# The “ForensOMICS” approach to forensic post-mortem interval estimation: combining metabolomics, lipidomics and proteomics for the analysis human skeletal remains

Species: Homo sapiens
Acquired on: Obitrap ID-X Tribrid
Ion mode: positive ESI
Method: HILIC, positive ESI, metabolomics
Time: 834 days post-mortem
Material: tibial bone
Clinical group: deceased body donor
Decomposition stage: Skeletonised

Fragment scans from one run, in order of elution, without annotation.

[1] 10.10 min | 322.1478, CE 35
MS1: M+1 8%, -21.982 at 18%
64.0001; 1022 / 64.4729; 1082 / 70.6275; 1223 / 111.6307; 914 / 114.2175; 973 / 118.1528; 995 / 173.4603; 10000 / 197.3329; 1024 / 222.3513; 1085 / 271.6942; 1107 / 319.9660; 1372

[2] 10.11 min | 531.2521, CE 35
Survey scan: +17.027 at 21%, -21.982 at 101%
247.0853; 663 / 372.9810; 676 / 432.1848; 1146 / 482.4858; 800 / 531.2520; 10000

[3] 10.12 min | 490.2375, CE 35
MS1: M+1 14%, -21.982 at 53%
95.9542; 317 / 100.9877; 434 / 116.8775; 391 / 150.0937; 347 / 173.0782; 391 / 179.0428; 377 / 212.1500; 388 / 212.1609; 442 / 265.1260; 515 / 265.9346; 397 / 280.3089; 413 / 284.2731; 368 / 301.3128; 405 / 401.4604; 391 / 437.7794; 428 / 466.1450; 448 / 490.2380; 10000

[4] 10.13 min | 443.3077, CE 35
70.0647; 1240 / 82.0292; 479 / 114.1017; 726 / 169.1077; 865 / 197.1026; 978 / 308.0515; 651 / 389.0851; 550 / 426.2812; 718 / 443.3078; 10000

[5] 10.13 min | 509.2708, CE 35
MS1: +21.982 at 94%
70.0648; 10000 / 72.0245; 3601 / 113.9519; 3411 / 165.1885; 3594 / 171.0751; 3713 / 187.0300; 3696 / 242.1481; 4600 / 268.1299; 4561 / 278.1811; 3887 / 309.0114; 4062 / 348.8799; 3848

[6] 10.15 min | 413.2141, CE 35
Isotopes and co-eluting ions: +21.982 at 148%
70.0647; 10000 / 185.9036; 4785 / 266.0055; 5337 / 281.1299; 4990 / 349.1733; 5522 / 392.0398; 5830 / 403.3237; 5186

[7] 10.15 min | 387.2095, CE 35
70.0646; 2715 / 72.9558; 939 / 115.0861; 2179 / 218.2293; 991 / 257.2179; 993 / 279.0691; 1019 / 387.2095; 10000

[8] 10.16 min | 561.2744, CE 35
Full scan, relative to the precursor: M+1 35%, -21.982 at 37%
88.9159; 126 / 240.0943; 174 / 319.9879; 139 / 337.6928; 137 / 362.1786; 1122 / 419.2014; 985 / 447.1926; 197 / 561.2738; 10000

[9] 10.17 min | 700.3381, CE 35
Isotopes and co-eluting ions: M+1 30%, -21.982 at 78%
89.0597; 257 / 95.9526; 220 / 123.0725; 208 / 136.8679; 221 / 148.0034; 219 / 430.2065; 426 / 433.2197; 237 / 487.2266; 404 / 500.2202; 255 / 655.3209; 305 / 700.3417; 10000

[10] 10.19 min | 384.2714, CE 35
70.0647; 4004 / 86.0597; 3020 / 115.0860; 4460 / 117.0905; 4365 / 164.9502; 1379 / 172.1073; 1527 / 175.1323; 1698 / 211.1540; 1829 / 285.1540; 2432 / 350.2617; 1389 / 367.1971; 1775 / 367.2664; 1670 / 384.2715; 10000

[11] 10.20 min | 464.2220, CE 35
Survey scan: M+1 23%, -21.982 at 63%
89.0592; 414 / 212.1079; 262 / 255.9731; 328 / 291.1415; 706 / 336.1621; 589 / 464.2216; 10000

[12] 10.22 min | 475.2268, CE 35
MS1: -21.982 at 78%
99.0584; 166 / 203.0394; 264 / 250.1151; 389 / 266.8680; 166 / 275.8467; 156 / 294.7546; 175 / 307.1362; 453 / 361.1838; 265 / 376.1588; 537 / 378.1735; 199 / 475.2261; 10000

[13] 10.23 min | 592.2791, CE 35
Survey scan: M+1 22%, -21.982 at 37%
208.8184; 103 / 265.1257; 416 / 283.8749; 103 / 291.1419; 126 / 322.1472; 656 / 346.6689; 101 / 393.1845; 236 / 418.0599; 98 / 463.2089; 123 / 464.2213; 175 / 490.2371; 591 / 547.2578; 127 / 548.6460; 99 / 574.2693; 182 / 576.3104; 105 / 592.2793; 10000

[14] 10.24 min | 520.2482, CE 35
89.0592; 6514 / 111.9232; 3552 / 114.8886; 3542 / 128.0332; 3193 / 133.0851; 3977 / 208.9082; 3552 / 251.1102; 3152 / 265.1259; 6372 / 322.1464; 6460 / 393.1852; 7539 / 403.1720; 3933 / 419.2006; 10000 / 476.2214; 7090 / 503.2310; 3892

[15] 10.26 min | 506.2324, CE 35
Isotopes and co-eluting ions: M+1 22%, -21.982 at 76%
73.9727; 263 / 89.0591; 460 / 89.8922; 238 / 93.0935; 267 / 265.1260; 470 / 441.8994; 289 / 442.2821; 259 / 476.2199; 265 / 488.2218; 558 / 506.2317; 10000

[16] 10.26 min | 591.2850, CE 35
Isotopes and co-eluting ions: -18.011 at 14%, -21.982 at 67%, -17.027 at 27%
128.8513; 213 / 156.8832; 243 / 329.1170; 227 / 335.0130; 261 / 405.1834; 458 / 427.9109; 234 / 435.1923; 408 / 480.1039; 236 / 492.2162; 676 / 561.2740; 281 / 591.2836; 10000

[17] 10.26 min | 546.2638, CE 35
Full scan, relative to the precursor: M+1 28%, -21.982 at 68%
189.1656; 184 / 319.1367; 648 / 392.1882; 463 / 487.2255; 737 / 542.2917; 177 / 546.2628; 10000

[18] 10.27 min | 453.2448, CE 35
70.0648; 10000 / 74.9532; 3743 / 95.0673; 3438 / 169.8041; 4010 / 339.2040; 3912

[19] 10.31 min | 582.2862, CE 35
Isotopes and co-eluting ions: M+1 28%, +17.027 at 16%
107.9160; 540 / 171.0771; 748 / 282.2771; 707 / 395.6634; 585 / 433.7260; 686 / 485.2316; 802 / 582.2861; 10000

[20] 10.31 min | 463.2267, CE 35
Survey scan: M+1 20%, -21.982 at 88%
120.9047; 156 / 183.8455; 165 / 265.1626; 503 / 322.1833; 261 / 335.1315; 894 / 463.2264; 10000

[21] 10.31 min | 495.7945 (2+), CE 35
101.2418; 1140 / 116.1050; 1202 / 118.5359; 1301 / 123.8575; 1133 / 127.0861; 2311 / 131.7738; 1177 / 132.0673; 1296 / 147.3429; 1464 / 147.3534; 2330 / 147.3613; 2913 / 147.3717; 1891 / 147.3806; 1193 / 169.1329; 2529 / 173.4588; 3274 / 192.5793; 1686 / 231.1177; 1854 / 237.3268; 1553 / 239.3591; 1616 / 243.0957; 1608 / 246.1078; 1857 / 261.4680; 1709 / 431.2005; 10000 / 431.7644; 2363 / 432.2042; 4304 / 495.7949; 4189 / 609.3802; 4407 / 638.3690; 3801 / 666.4043; 4644

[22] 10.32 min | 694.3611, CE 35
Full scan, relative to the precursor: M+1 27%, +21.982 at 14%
118.0883; 170 / 171.0756; 226 / 175.7967; 159 / 254.1601; 475 / 294.1534; 176 / 296.1230; 637 / 311.1812; 454 / 329.7845; 171 / 363.9604; 154 / 367.1614; 395 / 392.0473; 158 / 403.2889; 197 / 411.1653; 173 / 523.8735; 217 / 663.0102; 177 / 694.3604; 10000

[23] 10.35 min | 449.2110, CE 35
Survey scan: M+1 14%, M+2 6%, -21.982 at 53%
68.8986; 233 / 137.8426; 240 / 175.1911; 277 / 261.8938; 268 / 449.2101; 10000

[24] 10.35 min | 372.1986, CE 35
63.0228; 992 / 67.9191; 992 / 70.0646; 3264 / 114.0545; 1709 / 115.0861; 2220 / 142.0492; 1570 / 199.0702; 1582 / 239.2527; 1169 / 316.6666; 1198 / 372.1980; 10000

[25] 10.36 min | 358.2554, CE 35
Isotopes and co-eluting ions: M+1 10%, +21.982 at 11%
66.8886; 1187 / 70.0647; 5146 / 102.0464; 1240 / 131.0653; 1315 / 132.9040; 1519 / 163.0787; 1268 / 186.2153; 1405 / 203.8328; 1362 / 207.9760; 1548 / 211.1547; 3469 / 222.7705; 1404 / 242.8728; 1614 / 254.8233; 1320 / 341.2254; 1766 / 358.2551; 10000

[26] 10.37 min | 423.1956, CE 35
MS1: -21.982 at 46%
75.0157; 470 / 136.8679; 405 / 265.1260; 1104 / 267.0724; 424 / 321.7727; 522 / 379.1691; 741 / 393.1854; 750 / 423.1964; 10000

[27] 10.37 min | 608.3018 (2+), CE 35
133.0851; 564 / 137.6813; 294 / 147.3369; 344 / 147.3455; 325 / 147.3555; 600 / 147.3661; 463 / 147.3764; 370 / 173.0902; 300 / 173.4603; 808 / 203.1486; 272 / 213.5653; 269 / 226.1167; 378 / 242.9418; 288 / 268.1280; 319 / 303.7345; 287 / 339.1637; 572 / 341.1802; 352 / 358.1706; 323 / 396.1867; 564 / 488.7054; 302 / 493.2370; 306 / 511.2499; 1023 / 544.1742; 280 / 550.2978; 285 / 591.3579; 758 / 608.3015; 10000 / 644.8118; 322 / 687.8133; 331

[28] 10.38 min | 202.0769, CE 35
107.0804; 300 / 108.0722; 307 / 123.0239; 314 / 202.0769; 10000

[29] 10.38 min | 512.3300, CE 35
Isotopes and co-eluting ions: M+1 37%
70.0647; 1807 / 72.0805; 812 / 89.0590; 637 / 129.1017; 1282 / 138.9577; 533 / 155.0807; 670 / 198.1030; 549 / 228.7705; 540 / 304.0331; 492 / 331.1141; 483 / 384.2334; 622 / 415.2010; 699 / 472.3227; 600 / 512.3286; 10000

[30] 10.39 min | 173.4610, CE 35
53.5521; 1727 / 53.7162; 1941 / 60.2998; 1782 / 101.3593; 1749 / 133.1923; 1715 / 173.4580; 10000

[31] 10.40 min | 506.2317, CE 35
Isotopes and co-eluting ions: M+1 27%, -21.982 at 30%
119.1465; 118 / 130.9881; 128 / 177.8296; 118 / 271.2697; 145 / 291.1411; 210 / 307.1367; 191 / 338.1423; 141 / 364.1582; 283 / 409.1805; 154 / 410.6530; 127 / 417.7654; 121 / 419.2004; 257 / 427.4508; 130 / 466.7510; 123 / 476.2208; 465 / 488.2214; 436 / 506.2315; 10000

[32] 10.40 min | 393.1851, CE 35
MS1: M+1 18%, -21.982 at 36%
69.8778; 199 / 74.9225; 222 / 76.0367; 203 / 95.0021; 222 / 108.8519; 224 / 265.1251; 276 / 348.1624; 527 / 393.1845; 10000

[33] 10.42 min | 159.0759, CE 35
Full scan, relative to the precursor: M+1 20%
56.0515; 1229 / 58.9813; 1102 / 72.0440; 3691 / 83.0599; 8535 / 84.0439; 3621 / 90.9761; 2047 / 113.0704; 9683 / 154.0812; 1207 / 159.0757; 10000

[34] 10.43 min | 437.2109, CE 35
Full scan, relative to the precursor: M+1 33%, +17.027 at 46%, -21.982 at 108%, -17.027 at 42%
87.0579; 223 / 175.0528; 215 / 264.0942; 263 / 322.8270; 218 / 335.9638; 201 / 349.0898; 203 / 354.8944; 217 / 419.1956; 244 / 437.2089; 10000

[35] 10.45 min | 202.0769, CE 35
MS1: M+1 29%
62.0596; 321 / 72.8883; 333 / 96.9641; 323 / 202.0768; 10000

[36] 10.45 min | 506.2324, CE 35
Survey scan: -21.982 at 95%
70.0645; 289 / 132.9639; 360 / 148.1909; 266 / 195.1296; 297 / 221.2734; 265 / 291.1416; 316 / 482.9618; 283 / 486.1361; 317 / 488.2204; 337 / 506.2317; 10000

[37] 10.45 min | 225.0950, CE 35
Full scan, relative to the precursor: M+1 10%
59.0899; 1006 / 73.9534; 975 / 104.8771; 973 / 187.0672; 1143 / 225.0948; 10000

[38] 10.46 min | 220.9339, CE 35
53.4841; 1235 / 57.1983; 1417 / 59.6548; 1248 / 61.4242; 1478 / 72.6285; 1427 / 73.5503; 1385 / 75.6906; 1459 / 80.3597; 1332 / 90.9761; 5566 / 120.9579; 1780 / 134.4027; 1433 / 173.4600; 10000 / 187.8272; 1560

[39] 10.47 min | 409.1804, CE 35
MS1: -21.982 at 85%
93.1265; 438 / 151.8662; 399 / 269.0750; 417 / 278.8112; 417 / 293.9465; 452 / 317.9671; 428 / 322.1479; 487 / 338.8494; 506 / 370.6841; 436 / 379.1705; 493 / 391.1684; 685 / 391.3674; 436 / 409.1802; 10000

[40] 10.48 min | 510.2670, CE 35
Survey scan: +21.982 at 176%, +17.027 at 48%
70.0647; 9365 / 127.0859; 4478 / 244.8303; 3877 / 264.7514; 3689 / 285.1549; 4451 / 300.1541; 4678 / 354.7827; 3396 / 355.9329; 3591 / 510.2675; 10000

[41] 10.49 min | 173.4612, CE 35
102.8454; 4175 / 113.2085; 4336 / 147.3225; 5249 / 147.3322; 3931 / 147.3417; 7070 / 147.3500; 7671 / 147.3608; 6992 / 147.3695; 5654 / 147.3790; 5352 / 152.8393; 4526 / 156.0334; 4304 / 158.4517; 3823 / 161.0771; 3794 / 173.4589; 10000

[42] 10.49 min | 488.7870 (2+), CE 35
97.0435; 991 / 108.1405; 1204 / 127.0860; 1985 / 141.1483; 1226 / 146.9581; 1068 / 153.4757; 1202 / 158.5793; 1158 / 159.3405; 1484 / 169.1329; 10000 / 169.7637; 1349 / 171.7129; 1553 / 173.4563; 2947 / 173.4651; 3093 / 197.1280; 1571 / 211.0945; 1421 / 254.1502; 1809 / 340.6380; 1663 / 354.1796; 1603 / 355.8206; 1669 / 376.7370; 1659 / 390.7250; 1838 / 488.7870; 8804 / 569.6369; 1848 / 677.2769; 1875 / 780.4441; 8457 / 781.4357; 7021 / 811.3723; 1915 / 930.2541; 1937

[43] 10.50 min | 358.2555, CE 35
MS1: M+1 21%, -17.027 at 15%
70.0647; 1182 / 72.0804; 2559 / 82.9684; 932 / 114.1021; 2316 / 122.0500; 1007 / 303.2886; 946 / 358.2551; 10000

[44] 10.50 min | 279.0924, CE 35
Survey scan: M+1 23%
60.5824; 877 / 61.8104; 878 / 64.5069; 933 / 77.5411; 1004 / 87.5501; 955 / 105.1972; 1004 / 138.3739; 1135 / 156.8197; 923 / 173.4594; 10000 / 178.4767; 1062 / 184.2433; 1027 / 237.8285; 1195 / 275.2501; 989

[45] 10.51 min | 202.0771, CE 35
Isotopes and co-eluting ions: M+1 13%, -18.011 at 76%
53.9611; 347 / 74.9264; 381 / 123.0725; 312 / 176.2142; 343 / 202.0770; 10000

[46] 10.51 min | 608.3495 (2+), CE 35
133.0853; 2455 / 155.0809; 1434 / 169.1333; 2207 / 173.4606; 5156 / 194.3416; 1038 / 207.1570; 1160 / 218.3973; 936 / 225.9382; 928 / 226.1183; 1586 / 242.3651; 989 / 244.1435; 932 / 289.4719; 994 / 313.6522; 972 / 316.3298; 978 / 368.0768; 974 / 400.3775; 1110 / 544.2473; 1161 / 544.3212; 1351 / 591.3560; 3882 / 608.3487; 10000 / 737.4359; 2091 / 746.6403; 1124 / 794.4662; 1892 / 834.4896; 2600 / 891.5092; 2061 / 893.5311; 1033 / 991.5904; 1109 / 1047.6078; 1167

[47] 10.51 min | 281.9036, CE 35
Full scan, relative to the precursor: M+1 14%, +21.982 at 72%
90.9762; 10000 / 151.0469; 5559 / 184.1354; 4217 / 209.7655; 5219

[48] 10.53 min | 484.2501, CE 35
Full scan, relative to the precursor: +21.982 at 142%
70.0647; 8970 / 115.9399; 3276 / 125.1213; 3086 / 127.0863; 4736 / 155.0810; 8062 / 296.7672; 3438 / 326.1796; 3552 / 344.1599; 3447 / 354.1759; 10000 / 484.2524; 6592

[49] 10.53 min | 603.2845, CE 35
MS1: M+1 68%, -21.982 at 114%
86.0828; 381 / 236.0367; 366 / 266.2700; 347 / 310.7243; 392 / 321.7839; 431 / 504.2139; 496 / 586.2559; 421 / 603.2842; 10000

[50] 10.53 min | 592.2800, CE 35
89.0592; 426 / 108.0060; 479 / 148.9180; 380 / 219.0059; 408 / 264.1422; 403 / 290.0257; 381 / 336.1639; 489 / 496.1195; 393 / 534.4106; 493 / 592.2799; 10000

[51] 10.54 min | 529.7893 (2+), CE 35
109.1099; 1853 / 113.5091; 1769 / 120.0802; 5972 / 121.0186; 1996 / 129.1019; 2164 / 132.0778; 2197 / 135.6797; 2305 / 161.7677; 2412 / 171.0765; 2404 / 173.4553; 9419 / 173.4648; 10000 / 196.6488; 2517 / 242.1137; 2703 / 243.3627; 2590 / 304.6835; 3162 / 337.7365; 2781 / 340.8969; 2568 / 377.2215; 6641 / 465.2455; 2998 / 604.2241; 3000 / 661.3192; 3201 / 686.5096; 2954 / 753.4337; 8706 / 754.4411; 5586 / 799.5563; 3000 / 812.8036; 3071 / 949.0055; 3115
